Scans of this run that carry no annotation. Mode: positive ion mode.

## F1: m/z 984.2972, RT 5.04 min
459.125 (25), 455.155 (33), 351.070 (28), 331.086 (25), 329.082 (24), 317.067 (39), 295.108 (40), 294.105 (201), 293.101 (999), 275.092 (148), 257.079 (48), 231.101 (59), 213.091 (45), 187.074 (21), 186.047 (50), 185.098 (22), 185.045 (347), 177.055 (35), 169.050 (37), 168.034 (24), 167.034 (324), 165.057 (28), 148.049 (54), 147.044 (750), 141.056 (31), 139.037 (35), 111.046 (52), 85.029 (20)

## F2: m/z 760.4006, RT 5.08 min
760.399 (166), 754.730 (69), 754.397 (95), 754.050 (82), 700.890 (68), 679.919 (71), 622.027 (82), 503.271 (100), 489.785 (75), 489.284 (87), 449.090 (100), 447.232 (243), 446.736 (351), 389.213 (71), 346.713 (106), 301.057 (72), 293.102 (154), 279.095 (70), 275.094 (385), 229.117 (233), 211.108 (70), 207.107 (66), 202.124 (97), 201.122 (999), 201.054 (70), 185.169 (86), 183.113 (272), 148.046 (149), 147.044 (678), 137.079 (74), 136.075 (458), 129.101 (104), 112.088 (78), 110.070 (72), 101.070 (76), 86.094 (104)

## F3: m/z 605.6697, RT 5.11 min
570.309 (192), 463.227 (192), 458.275 (189), 446.143 (269), 358.180 (204), 356.220 (169), 324.190 (197), 303.212 (172), 258.145 (204), 240.138 (244), 236.105 (202), 229.116 (222), 228.166 (187), 227.112 (311), 226.120 (281), 225.142 (169), 219.140 (169), 213.162 (172), 207.104 (174), 205.098 (294), 201.122 (453), 200.143 (237), 187.133 (264), 185.127 (331), 183.153 (177), 183.146 (169), 173.128 (301), 159.092 (314), 157.131 (359), 147.077 (222), 136.074 (179), 130.053 (177), 129.101 (999), 120.078 (229), 110.068 (267), 86.096 (376)

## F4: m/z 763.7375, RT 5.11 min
763.739 (96), 728.726 (138), 622.022 (104), 610.841 (101), 610.339 (135), 583.352 (119), 559.819 (145), 546.320 (118), 521.298 (96), 504.277 (133), 503.775 (150), 503.273 (268), 489.773 (158), 489.280 (232), 470.271 (221), 456.214 (78), 447.738 (179), 447.233 (458), 446.734 (999), 410.739 (119), 372.156 (79), 360.709 (156), 347.213 (168), 346.714 (243), 293.099 (99), 229.118 (110), 205.117 (79), 201.123 (127), 183.144 (119), 171.148 (86), 147.045 (228), 136.075 (498), 129.101 (123), 120.079 (85), 110.071 (226), 86.097 (171)

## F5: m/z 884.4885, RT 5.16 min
884.487 (999), 882.964 (59), 882.482 (138), 881.797 (37), 875.949 (36), 793.471 (37), 792.760 (34), 733.402 (34), 690.367 (33), 659.770 (36), 638.293 (35), 590.293 (32), 432.154 (36), 431.151 (35), 430.144 (49), 364.200 (38), 325.106 (67), 317.058 (45), 293.176 (39), 293.096 (43), 275.224 (35), 250.036 (33), 217.176 (46), 217.148 (36), 211.142 (34), 199.166 (68), 186.118 (39), 186.085 (53), 171.106 (35), 169.107 (36), 163.056 (81), 147.042 (65), 145.048 (62), 136.080 (34), 97.030 (36), 86.095 (39)

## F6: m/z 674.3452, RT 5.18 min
546.294 (580), 528.277 (272), 518.293 (334), 475.253 (328), 462.236 (254), 433.204 (542), 415.196 (515), 362.166 (512), 344.157 (467), 332.158 (502), 299.168 (522), 285.150 (308), 271.173 (528), 265.118 (306), 261.122 (276), 260.161 (465), 237.127 (258), 235.144 (338), 233.129 (393), 230.073 (254), 229.117 (268), 228.135 (282), 213.158 (274), 200.141 (234), 200.102 (852), 187.142 (370), 169.098 (695), 167.032 (471), 155.080 (250), 147.075 (999), 141.100 (348), 136.076 (866), 130.048 (707), 129.101 (234), 129.066 (262), 86.095 (232)

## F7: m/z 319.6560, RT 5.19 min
293.184 (48), 268.182 (24), 240.056 (37), 236.127 (65), 224.118 (25), 223.112 (34), 222.112 (286), 221.135 (33), 198.133 (24), 195.068 (32), 190.113 (35), 183.857 (35), 183.129 (34), 171.151 (25), 168.095 (25), 167.081 (28), 166.056 (26), 165.053 (114), 164.062 (33), 137.059 (46), 136.072 (28), 129.137 (31), 125.051 (36), 124.048 (45), 123.043 (999), 121.080 (35), 120.104 (29), 120.078 (24), 112.979 (28), 112.111 (61), 110.070 (39), 105.031 (42), 100.086 (26), 100.072 (31), 86.099 (42), 84.960 (31)

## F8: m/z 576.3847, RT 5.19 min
576.384 (999), 574.378 (122), 556.324 (187), 448.208 (114), 447.245 (188), 411.224 (119), 406.220 (110), 385.254 (119), 346.756 (107), 329.147 (124), 317.069 (141), 263.135 (120), 233.106 (120), 227.102 (263), 221.128 (158), 199.105 (190), 188.073 (127), 186.089 (119), 185.161 (227), 183.149 (193), 177.048 (141), 175.138 (114), 175.119 (204), 166.091 (122), 147.109 (139), 147.040 (217), 146.060 (132), 136.077 (380), 129.130 (129), 129.100 (281), 120.078 (409), 110.069 (117), 101.072 (114), 91.052 (107), 86.098 (204), 85.028 (105)

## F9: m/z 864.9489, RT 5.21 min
864.944 (221), 799.402 (138), 759.883 (78), 759.382 (90), 758.880 (185), 758.378 (198), 703.337 (110), 702.834 (319), 702.332 (607), 701.831 (618), 671.344 (85), 651.409 (66), 604.257 (66), 557.325 (86), 556.316 (194), 489.238 (58), 439.252 (77), 414.119 (191), 385.257 (159), 340.187 (87), 326.245 (130), 326.173 (204), 317.061 (71), 228.105 (66), 227.103 (465), 214.161 (93), 213.158 (999), 211.143 (74), 201.121 (58), 199.107 (145), 186.165 (84), 185.164 (479), 175.120 (83), 147.044 (141), 136.072 (59), 87.102 (60)

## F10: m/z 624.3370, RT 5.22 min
622.028 (999), 570.320 (42), 558.015 (60), 541.005 (22), 540.002 (120), 477.988 (43), 475.992 (30), 455.987 (41), 415.972 (20), 413.975 (35), 393.969 (37), 358.173 (24), 341.146 (22), 331.953 (22), 326.170 (54), 254.118 (22), 253.118 (106), 226.117 (21), 213.159 (30), 207.110 (44), 187.107 (50), 185.164 (68), 183.148 (20), 167.090 (22), 166.085 (97), 129.100 (44), 120.080 (59)

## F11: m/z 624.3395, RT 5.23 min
622.029 (999), 570.325 (28), 558.017 (63), 541.006 (43), 540.005 (173), 477.988 (74), 475.993 (37), 455.988 (45), 415.972 (37), 413.976 (33), 393.970 (49), 331.954 (27), 326.169 (27), 253.117 (63), 187.109 (30), 185.164 (38), 166.085 (73), 129.102 (38), 120.081 (26)

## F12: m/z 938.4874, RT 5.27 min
936.492 (175), 772.336 (178), 772.217 (173), 627.353 (167), 606.489 (159), 510.269 (175), 479.120 (170), 461.211 (181), 428.203 (173), 406.177 (175), 377.159 (159), 371.153 (173), 350.190 (191), 333.176 (258), 329.057 (207), 325.120 (181), 319.067 (239), 318.062 (457), 317.067 (924), 315.053 (340), 297.121 (194), 296.143 (215), 294.102 (165), 293.101 (566), 280.119 (218), 275.092 (284), 263.135 (167), 233.125 (173), 209.042 (223), 167.032 (167), 151.036 (175), 147.042 (999), 140.072 (205), 121.084 (175), 120.077 (303), 117.043 (165)

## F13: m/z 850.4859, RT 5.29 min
850.484 (999), 848.960 (10), 848.101 (11), 813.780 (11), 794.211 (9), 741.767 (10), 627.868 (17), 600.321 (10), 540.257 (10), 479.114 (13), 462.218 (11), 445.240 (13), 429.282 (10), 317.060 (12), 293.108 (12), 276.165 (13), 275.096 (20), 250.087 (10), 243.146 (9), 227.107 (12), 217.116 (9), 200.135 (10), 197.125 (10), 183.144 (11), 169.138 (9), 167.033 (13), 159.091 (12), 157.064 (11), 147.044 (27), 129.099 (14), 127.035 (13), 126.055 (10), 112.094 (9), 111.048 (11), 101.069 (13), 78.071 (11)

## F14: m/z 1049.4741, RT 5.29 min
1049.474 (999), 1030.500 (12), 1026.429 (12), 1021.489 (13), 885.478 (12), 884.457 (13), 863.400 (15), 662.316 (13), 661.305 (22), 591.344 (13), 440.186 (13), 430.291 (17), 429.293 (20), 415.321 (20), 399.324 (14), 397.305 (21), 381.305 (13), 379.315 (14), 344.170 (27), 318.135 (14), 317.060 (13), 301.117 (16), 293.099 (40), 274.126 (14), 273.118 (30), 271.200 (15), 257.107 (14), 213.082 (13), 205.096 (17), 201.066 (15), 188.068 (15), 181.095 (17), 165.054 (12), 147.043 (24), 146.057 (13), 136.074 (25)

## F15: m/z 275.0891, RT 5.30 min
273.252 (56), 222.988 (50), 218.046 (43), 212.141 (61), 205.102 (43), 200.014 (58), 198.039 (49), 194.083 (44), 181.071 (43), 170.047 (49), 169.089 (124), 169.048 (186), 159.078 (61), 152.097 (58), 151.040 (71), 147.126 (65), 147.043 (35), 144.055 (75), 140.109 (64), 129.066 (59), 127.038 (56), 123.046 (49), 108.048 (109), 107.048 (999), 106.975 (46), 98.973 (50), 78.038 (77)

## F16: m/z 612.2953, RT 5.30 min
602.235 (61), 502.221 (44), 476.287 (46), 474.219 (42), 458.189 (65), 430.191 (41), 411.295 (41), 401.177 (41), 391.186 (41), 376.186 (49), 373.172 (73), 359.113 (64), 355.163 (71), 342.092 (42), 330.143 (44), 329.142 (222), 309.100 (57), 264.138 (242), 263.137 (999), 263.098 (54), 245.072 (43), 244.127 (103), 240.131 (51), 237.182 (42), 235.105 (51), 233.161 (42), 231.145 (39), 230.079 (116), 217.132 (59), 214.114 (116), 197.088 (52), 186.122 (65), 166.085 (42), 129.099 (200), 120.078 (61), 84.083 (90)

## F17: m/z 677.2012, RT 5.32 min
294.104 (76), 293.098 (413), 257.078 (63), 223.060 (80), 213.089 (48), 205.047 (55), 187.073 (24), 169.049 (43), 163.038 (24), 149.045 (23), 148.046 (125), 147.043 (999), 136.073 (29), 129.101 (41), 129.051 (22), 111.043 (25)

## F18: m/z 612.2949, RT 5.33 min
575.317 (149), 464.255 (149), 458.185 (154), 439.188 (196), 373.169 (149), 352.182 (173), 339.276 (157), 329.146 (165), 326.212 (167), 289.144 (173), 286.214 (136), 270.153 (149), 264.143 (301), 263.137 (999), 250.131 (173), 240.134 (254), 230.077 (170), 217.138 (136), 214.114 (183), 211.143 (160), 197.082 (194), 183.150 (141), 181.140 (139), 171.109 (225), 166.082 (194), 159.119 (170), 159.090 (238), 156.077 (214), 143.111 (136), 136.074 (152), 129.101 (356), 127.086 (170), 120.081 (152), 116.056 (154), 109.096 (154), 84.079 (165)

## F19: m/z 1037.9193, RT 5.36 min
1037.918 (489), 1033.921 (76), 1033.478 (79), 1019.685 (96), 1019.392 (79), 1019.131 (82), 1012.654 (81), 994.669 (81), 987.391 (88), 436.159 (166), 435.162 (529), 399.327 (88), 389.223 (114), 363.180 (108), 327.142 (81), 320.135 (335), 309.160 (96), 293.102 (105), 262.125 (84), 261.125 (127), 250.100 (121), 249.097 (999), 233.129 (145), 222.109 (108), 221.101 (749), 187.077 (75), 183.148 (98), 176.082 (210), 167.040 (86), 159.091 (253), 155.082 (126), 141.109 (104), 130.066 (190), 120.081 (199), 111.076 (88), 110.071 (144)

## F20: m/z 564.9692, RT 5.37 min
557.848 (154), 525.375 (139), 525.339 (109), 492.219 (124), 487.286 (116), 470.309 (201), 369.258 (140), 341.259 (114), 324.237 (177), 313.187 (122), 282.198 (111), 270.218 (111), 264.144 (192), 263.137 (999), 253.169 (137), 245.075 (137), 244.126 (160), 244.092 (167), 241.122 (154), 240.130 (111), 235.108 (167), 226.118 (155), 225.169 (304), 211.141 (142), 210.157 (121), 210.091 (124), 207.060 (121), 201.127 (149), 199.109 (172), 185.093 (165), 173.132 (116), 166.081 (112), 150.066 (170), 130.047 (167), 129.102 (723), 120.079 (185)

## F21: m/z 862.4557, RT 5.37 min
862.456 (999), 860.459 (39), 859.470 (38), 853.489 (50), 818.972 (38), 755.410 (41), 716.847 (38), 684.569 (42), 679.336 (38), 636.348 (54), 576.333 (64), 506.235 (38), 383.205 (38), 329.151 (49), 328.131 (47), 315.169 (42), 298.176 (38), 293.102 (52), 275.088 (40), 251.140 (42), 242.149 (51), 213.160 (62), 211.139 (70), 201.126 (34), 187.148 (39), 181.134 (35), 175.155 (40), 175.111 (53), 163.053 (49), 148.054 (60), 147.044 (70), 143.117 (38), 143.084 (35), 130.065 (37), 129.097 (44), 110.076 (40)

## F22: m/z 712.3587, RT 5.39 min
701.301 (33), 658.307 (36), 602.241 (40), 529.261 (42), 511.250 (23), 510.756 (22), 504.284 (28), 431.202 (21), 430.192 (30), 359.122 (56), 355.159 (21), 329.143 (49), 315.172 (26), 282.184 (67), 265.143 (37), 264.141 (174), 263.139 (999), 258.144 (31), 235.107 (21), 230.076 (49), 226.117 (32), 217.132 (21), 202.132 (22), 201.122 (117), 184.115 (31), 183.112 (82), 174.131 (20), 173.128 (144), 169.097 (41), 166.086 (23), 129.102 (64), 120.080 (41), 86.095 (45)

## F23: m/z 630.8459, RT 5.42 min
571.325 (136), 570.322 (308), 553.304 (97), 457.277 (88), 456.282 (90), 448.253 (162), 440.213 (119), 439.739 (95), 411.260 (102), 358.169 (240), 341.144 (184), 327.129 (88), 326.172 (451), 320.196 (90), 316.152 (105), 254.121 (135), 253.118 (849), 244.131 (211), 235.109 (135), 230.077 (148), 229.120 (86), 228.168 (114), 226.120 (124), 213.158 (155), 211.142 (85), 207.112 (264), 201.123 (271), 185.165 (429), 183.149 (150), 173.127 (117), 166.086 (999), 129.101 (398), 120.080 (425), 93.069 (97), 86.098 (150), 84.082 (97)

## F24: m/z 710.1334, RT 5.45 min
644.327 (237), 622.022 (245), 619.346 (210), 617.336 (263), 589.348 (233), 585.295 (300), 543.810 (571), 543.305 (588), 490.794 (260), 454.196 (218), 434.741 (267), 434.245 (637), 425.241 (315), 378.205 (521), 377.699 (500), 371.156 (252), 364.207 (207), 363.706 (561), 300.117 (447), 282.107 (190), 264.141 (227), 263.139 (999), 219.134 (226), 211.145 (252), 203.066 (226), 201.124 (214), 199.177 (296), 197.130 (319), 177.056 (493), 169.131 (269), 157.094 (263), 147.042 (190), 129.101 (438), 111.072 (212), 110.072 (510), 86.098 (360)

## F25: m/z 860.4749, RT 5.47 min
860.473 (999), 854.789 (21), 805.938 (18), 769.875 (18), 762.933 (19), 622.305 (19), 564.107 (18), 549.297 (18), 437.310 (23), 428.226 (19), 426.198 (21), 409.257 (18), 397.227 (19), 345.271 (18), 317.068 (23), 309.190 (21), 293.106 (23), 247.139 (19), 220.112 (20), 218.140 (19), 217.139 (18), 203.087 (18), 202.127 (22), 201.121 (19), 189.086 (26), 175.092 (21), 158.097 (23), 147.045 (39), 140.063 (19), 136.074 (27), 129.097 (25), 115.085 (22), 110.070 (21), 104.054 (19), 87.104 (20), 84.041 (20)

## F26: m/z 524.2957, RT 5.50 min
492.127 (31), 453.742 (26), 400.342 (47), 399.345 (297), 398.408 (26), 398.341 (999), 398.210 (30), 347.135 (23), 313.059 (26), 273.097 (43), 247.107 (26), 230.078 (27), 213.082 (29), 210.130 (29), 207.059 (27), 201.126 (24), 195.064 (31), 188.078 (31), 183.153 (37), 173.127 (31), 173.057 (27), 159.096 (26), 147.067 (51), 147.045 (61), 145.049 (89), 137.084 (24), 130.063 (43), 129.101 (51), 129.055 (84), 127.043 (51), 109.031 (23), 103.041 (32), 101.075 (27), 97.034 (56), 86.104 (38), 85.028 (188)

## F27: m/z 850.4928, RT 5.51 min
850.491 (999), 848.940 (32), 848.476 (403), 846.196 (38), 814.444 (38), 762.275 (29), 760.047 (29), 676.365 (35), 620.709 (29), 536.635 (34), 429.192 (40), 403.166 (31), 373.187 (38), 329.073 (39), 327.189 (41), 318.131 (31), 315.199 (66), 301.077 (32), 297.189 (61), 287.201 (33), 270.100 (31), 263.135 (49), 233.159 (47), 215.143 (33), 203.056 (32), 174.057 (29), 163.054 (34), 159.079 (36), 147.042 (52), 145.042 (42), 136.069 (39), 135.080 (32), 126.062 (34), 115.049 (35), 99.100 (31), 95.092 (34)

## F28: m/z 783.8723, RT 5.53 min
783.872 (219), 651.342 (225), 539.778 (200), 539.278 (322), 504.268 (245), 490.195 (305), 488.173 (219), 472.182 (440), 428.219 (183), 427.219 (279), 399.220 (211), 392.143 (203), 389.150 (343), 375.225 (220), 372.136 (206), 371.137 (222), 298.183 (206), 278.114 (162), 260.194 (314), 259.109 (239), 258.108 (999), 244.129 (180), 241.092 (183), 240.097 (888), 233.095 (297), 226.115 (208), 223.068 (163), 217.084 (228), 211.145 (205), 205.100 (225), 183.149 (374), 147.077 (228), 147.040 (225), 146.078 (168), 129.102 (330), 129.065 (765)

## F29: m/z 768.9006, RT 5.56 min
767.294 (92), 566.315 (95), 558.779 (121), 545.283 (110), 530.234 (92), 502.744 (103), 425.743 (103), 416.728 (94), 395.290 (104), 389.714 (98), 343.168 (97), 342.237 (94), 340.128 (92), 317.064 (384), 314.209 (229), 293.117 (152), 269.050 (103), 264.142 (247), 263.138 (999), 235.105 (97), 213.162 (166), 202.084 (121), 187.093 (137), 186.170 (100), 186.125 (87), 185.165 (190), 185.093 (110), 183.150 (110), 173.133 (224), 169.069 (117), 164.101 (107), 159.998 (87), 159.080 (110), 147.043 (126), 115.041 (132), 110.069 (107)

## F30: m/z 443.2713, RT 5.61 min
400.348 (44), 399.345 (257), 398.342 (999), 129.055 (31), 85.029 (35)

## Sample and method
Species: Solanum tuberosum
Mass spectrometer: maXis Impact
Material: potato tuber
Method: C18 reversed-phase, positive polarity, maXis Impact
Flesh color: Purple
Treatment: Steamed
Strain: Purple Majesty
Dataset: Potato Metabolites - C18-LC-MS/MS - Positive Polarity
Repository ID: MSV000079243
